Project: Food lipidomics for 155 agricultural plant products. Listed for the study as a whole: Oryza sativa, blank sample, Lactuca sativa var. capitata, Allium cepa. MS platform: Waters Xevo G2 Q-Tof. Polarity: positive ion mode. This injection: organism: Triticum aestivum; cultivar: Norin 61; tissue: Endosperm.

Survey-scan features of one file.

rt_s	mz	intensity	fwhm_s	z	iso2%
401	892.7192	7.5e2	5	-	-
401	465.4690	6.3e2	10	-	-
402	1198.8879	7.7e2	2	1	-
402	444.4105	7.4e2	9	-	-
402	171.1045	7.0e2	11	-	-
402	1055.7836	6.2e2	5	-	-
402	517.2969	5.8e2	5	-	-
403	151.0973	9.8e2	10	-	-
403	890.7758	6.5e2	3	-	-
403	846.7118	9.2e2	4	1	-
403	954.7707	8.2e2	4	-	-
404	908.7834	1.4e3	3	-	-
404	193.1437	8.1e2	8	-	-
404	260.1503	6.8e2	6	-	-
404	853.7203	5.9e2	6	-	-
404	1056.7610	1.6e3	3	-	-
404	628.6004	1.6e3	5	1	-
404	399.3469	9.9e2	13	-	-
404	167.0306	8.9e2	4	-	-
404	1060.8058	8.2e2	3	-	-
404	267.1644	7.1e2	3	-	-
405	207.1546	9.5e2	3	-	-
405	399.3409	8.6e2	4	-	-
405	862.7542	1.4e3	5	-	-
405	449.3429	1.1e3	4	-	-
405	716.5327	6.1e2	4	-	-
405	109.1012	6.7e2	3	-	-
405	918.7445	6.2e2	3	-	-
406	188.9559	1.3e3	6	-	-
406	894.7000	1.2e3	3	-	-
406	1034.8268	1.1e3	2	-	-
406	1052.8322	1.0e3	5	-	-
406	919.7287	7.3e2	8	-	-
406	151.1005	7.0e2	3	-	-
406	171.1303	6.0e2	2	-	-
406	772.2669	1.4e3	4	-	-
406	371.3144	7.7e2	1	-	-
406	436.3343	6.1e2	1	-	-
406	413.2787	1.0e3	2	-	-
406	517.2895	6.2e2	4	-	-
407	183.1026	1.4e3	17	-	-
407	211.1346	1.4e3	3	-	-
407	260.1475	9.7e2	5	-	-
407	699.5878	7.4e2	3	1	-
407	102.0915	6.3e2	4	-	-
407	773.2724	1.0e3	5	1	-
407	1057.7760	9.9e2	1	-	-
407	843.7586	6.6e2	4	-	-
407	652.6581	6.0e2	4	-	-
407	695.6391	1.4e3	7	-	-
407	262.1672	6.1e2	4	-	-
407	193.1422	1.1e3	3	-	-
407	934.8093	1.0e3	6	-	-
407	151.0954	1.0e3	2	-	-
407	213.1136	9.6e2	4	-	-
407	115.0803	7.1e2	4	-	-
407	716.5257	6.8e2	3	-	-
407	229.1447	6.0e2	3	-	-
408	905.7526	1.1e3	3	-	-
408	185.1155	8.5e2	7	-	-
408	1076.8305	7.4e2	7	-	-
408	157.0892	6.2e2	3	-	-
408	274.1624	6.0e2	3	-	-
408	420.3169	1.6e3	14	-	-
408	283.1499	1.1e3	3	-	-
408	867.7021	8.5e2	6	-	-
408	720.6551	8.3e2	5	-	-
408	876.7600	6.9e2	6	-	-
408	155.1089	5.9e2	13	-	-
409	188.9597	1.2e3	15	-	-
409	1053.7381	1.1e3	4	-	-
410	182.1914	7.1e2	6	-	-
410	239.1296	6.5e2	6	-	-
412	959.8043	1.3e3	6	1	-
412	958.8024	1.1e3	9	-	-
413	915.6936	1.2e3	6	-	-
413	1040.7687	8.8e2	7	-	-
413	1020.8331	6.8e2	8	-	-
413	925.7588	6.1e2	11	-	-
414	822.7313	1.1e3	6	-	-
414	1040.8188	8.7e2	10	-	-
414	215.1270	6.0e2	9	-	-
415	427.3824	1.5e3	5	-	-
415	1026.8188	1.2e3	9	-	-
415	223.1343	9.2e2	5	-	-
415	864.7514	7.4e2	7	-	-
415	1047.7913	6.8e2	6	-	-
415	207.1658	5.9e2	10	-	-
416	879.7440	1.4e3	4	-	-
416	956.8207	9.6e2	8	-	-
418	920.7440	1.6e3	5	-	-
418	935.7127	1.1e3	7	-	-
418	123.0818	9.1e2	5	-	-
418	956.7954	8.8e2	8	1	-
418	876.7865	6.8e2	7	-	-
420	900.7603	1.4e3	8	1	-
422	201.1109	1.2e3	6	-	-
422	260.1544	8.0e2	12	-	-
422	420.3092	8.0e2	6	-	-
423	171.1028	7.6e2	19	-	-
